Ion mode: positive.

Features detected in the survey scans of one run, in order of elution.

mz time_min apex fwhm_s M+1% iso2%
115.969 3.70 1.9e1 6 - -
117.936 3.70 7.8e0 5 - -
139.022 3.70 9.1e0 3 - -
128.953 3.71 4.4e1 23 - -
743.198 3.71 2.6e1 3 - -
145.930 3.71 1.2e1 7 - -
159.963 3.72 1.2e1 7 - -
130.969 3.73 4.7e1 13 - -
437.203 3.73 1.9e1 4 - -
158.007 3.74 1.2e1 4 - -
115.969 3.77 7.9e0 4 - -
636.067 3.78 1.3e1 4 - -
693.060 3.78 7.1e0 3 - -
265.153 3.79 4.6e1 3 - -
461.108 3.79 2.1e1 4 - -
338.549 3.80 3.6e1 5 - -
582.375 3.80 3.3e1 6 - -
609.106 3.80 3.1e1 3 - -
1217.228 3.80 2.8e1 3 - -
924.632 3.80 2.1e1 3 - -
675.093 3.80 2.1e1 2 - -
598.162 3.80 2.0e1 4 - -
1213.215 3.80 1.1e1 3 - -
587.303 3.80 8.1e0 4 - -
603.140 3.81 5.5e1 4 - -
583.525 3.81 2.0e1 3 - -
586.457 3.81 8.1e0 6 - -
406.167 3.82 5.1e1 10 - -
201.002 3.82 8.1e0 4 - -
595.155 3.83 1.9e1 3 - -
111.985 3.83 1.1e1 4 - -
318.034 3.85 2.3e1 6 - -
339.555 3.85 1.4e1 7 - -
604.140 3.85 1.3e1 7 - -
635.076 3.86 4.5e1 2 - -
111.017 3.86 3.0e1 4 - -
681.074 3.86 1.9e1 3 - -
112.018 3.86 1.4e1 7 - -
114.974 3.86 1.0e1 3 - -
676.067 3.86 9.1e0 4 - -
683.098 3.86 1.8e1 4 - -
600.111 3.87 3.0e1 2 - -
189.132 3.87 9.1e0 3 - -
1145.300 3.88 4.6e1 4 - -
592.118 3.88 3.6e1 3 - -
310.041 3.88 1.9e1 3 - -
566.662 3.88 1.5e1 2 - -
341.137 3.89 2.1e1 3 - -
587.138 3.90 2.6e1 4 - -
130.965 3.91 4.4e1 3 - -
385.131 3.92 4.1e1 2 - -
1229.232 3.92 1.4e1 3 - -
145.928 3.92 7.1e0 4 - -
609.151 3.93 3.7e1 3 - -
644.154 3.93 1.9e1 4 - -
111.020 3.95 3.1e1 13 - -
100.507 3.95 1.1e1 7 - -
185.988 3.97 1.1e1 9 - -
115.968 3.97 1.1e1 3 - -
159.959 3.97 1.1e1 4 - -
110.019 3.97 1.0e1 6 - -
128.951 3.97 3.4e1 6 - -
169.979 3.97 1.1e1 8 - -
114.973 3.97 9.1e0 4 - -
728.201 3.98 3.0e1 3 - -
139.027 3.98 7.7e0 6 - -
422.171 3.99 2.8e1 3 - -
112.015 3.99 1.3e1 6 - -
111.984 4.00 1.8e1 7 - -
145.932 4.02 9.3e0 4 - -
130.968 4.03 5.0e1 8 - -
653.315 4.03 2.8e1 4 - -
158.006 4.03 1.3e1 7 - -
100.509 4.04 8.1e0 3 - -
587.145 4.06 5.5e1 5 - -
1184.227 4.06 4.9e1 3 - -
1746.374 4.06 3.6e1 2 - -
665.082 4.07 4.7e1 4 - -
445.114 4.07 2.5e1 4 - -
549.145 4.07 1.9e1 3 - -
1750.422 4.07 1.2e1 2 - -
959.137 4.08 1.7e1 4 - -
565.377 4.08 1.6e1 3 - -
613.147 4.08 9.0e0 6 - -
1068.130 4.08 2.0e1 3 - -
434.018 4.10 3.6e1 3 - -
115.966 4.11 1.2e1 5 - -
447.099 4.12 1.5e1 4 - -
110.017 4.12 9.1e0 7 - -
448.096 4.13 3.7e1 4 - -
169.979 4.13 1.1e1 2 - -
592.270 4.14 8.1e0 2 - -
177.052 4.14 7.5e0 4 - -
114.971 4.14 9.1e0 10 - -
331.545 4.15 1.5e1 4 - -
667.083 4.15 1.2e1 5 - -
618.069 4.16 5.2e1 5 45 -
619.070 4.16 4.7e1 3 - -
664.076 4.16 3.8e1 6 - -
665.083 4.16 2.9e1 3 - -
331.049 4.16 1.1e1 4 - -
100.506 4.16 8.8e0 13 - -
112.013 4.17 1.7e1 7 - -
112.961 4.17 9.1e0 3 - -
587.126 4.18 4.0e1 6 - -
330.556 4.18 2.3e1 4 - -
185.980 4.18 1.0e1 7 - -
311.044 4.18 7.3e0 3 - -
181.052 4.19 5.2e1 3 - -
159.958 4.19 8.1e0 6 - -
128.949 4.19 3.5e1 10 - -
117.965 4.19 1.0e1 3 - -
757.216 4.21 1.1e1 4 - -
169.976 4.21 1.0e1 7 - -
330.544 4.22 8.1e0 3 - -
177.054 4.23 1.5e1 6 - -
102.092 4.24 2.6e1 50 - -
114.971 4.25 1.3e1 6 - -
112.019 4.25 1.2e1 6 - -
154.998 4.25 2.1e1 5 - -
100.509 4.25 1.7e1 12 - -
112.958 4.26 1.2e1 7 - -
158.003 4.27 1.7e1 3 - -
648.577 4.28 1.6e1 3 - -
595.751 4.28 1.0e1 3 - -
650.091 4.29 3.2e1 3 - -
1244.232 4.29 2.1e1 3 - -
1211.328 4.29 1.1e1 3 - -
107.076 4.29 7.5e0 6 - -
617.147 4.30 3.6e1 4 - -
652.079 4.30 8.1e0 4 - -
102.016 4.30 8.1e0 7 - -
156.964 4.32 1.0e1 2 - -
376.083 4.32 7.1e0 2 - -
611.167 4.34 2.9e1 6 - -
155.002 4.34 2.0e1 3 - -
111.520 4.34 9.8e0 3 - -
186.956 4.35 3.2e1 7 - -
815.228 4.35 2.0e1 3 - -
535.153 4.35 1.3e1 3 - -
128.953 4.36 4.9e1 12 - -
110.017 4.36 1.3e1 6 - -
182.990 4.36 1.2e1 6 - -
573.079 4.37 8.1e0 4 - -
567.164 4.38 1.2e1 6 - -
147.048 4.39 1.2e1 5 - -
406.060 4.40 2.1e1 4 - -
755.176 4.41 2.2e1 3 - -
760.964 4.41 8.1e0 5 - -
623.153 4.41 1.7e1 4 - -
1466.305 4.41 1.4e1 3 - -
171.986 4.41 9.1e0 4 - -
840.118 4.42 4.8e1 2 - -
841.125 4.42 4.2e1 5 - -
801.193 4.42 3.6e1 5 - -
785.187 4.42 3.2e1 3 - -
647.155 4.42 3.0e1 3 - -
421.068 4.42 2.4e1 4 - -
177.056 4.42 2.1e1 4 - -
143.961 4.42 9.1e0 2 - -
219.105 4.43 2.4e1 4 - -
464.123 4.43 1.4e1 4 - -
577.139 4.44 1.8e1 5 - -
803.198 4.44 9.1e0 4 - -
114.970 4.45 9.1e0 5 - -
611.155 4.47 2.8e1 10 - -
579.175 4.48 2.9e1 4 - -
593.148 4.48 1.8e1 4 - -
158.002 4.48 1.8e1 7 - -
115.965 4.48 1.6e1 10 - -
102.019 4.49 1.1e1 5 - -
145.930 4.50 1.4e1 3 - -
787.223 4.51 4.0e1 4 - -
117.959 4.51 7.1e0 3 - -
111.990 4.52 1.7e1 5 - -
653.140 4.52 5.4e1 3 - -
685.160 4.52 5.0e1 4 - -
186.959 4.52 4.3e1 19 - -
169.976 4.52 9.2e0 3 - -
173.123 4.52 9.1e0 3 - -
185.986 4.53 1.3e1 5 - -
279.174 4.54 5.5e1 2 - -
566.149 4.54 1.2e1 4 - -
597.164 4.55 2.0e1 3 - -
111.019 4.56 4.1e1 26 - -
100.506 4.56 1.4e1 8 - -
112.960 4.57 1.1e1 3 - -
114.968 4.57 1.0e1 7 - -
757.194 4.58 3.8e1 5 - -
788.217 4.58 2.2e1 4 - -
158.005 4.59 1.4e1 3 - -
171.994 4.59 1.1e1 6 - -
102.019 4.59 1.0e1 3 - -
128.952 4.62 5.1e1 15 12 -
481.223 4.62 1.1e1 3 - -
130.968 4.63 5.6e1 40 - -
347.170 4.63 2.7e1 2 - -
611.160 4.63 2.3e1 3 - -
596.163 4.63 1.8e1 6 - -
340.080 4.64 2.9e1 4 - -
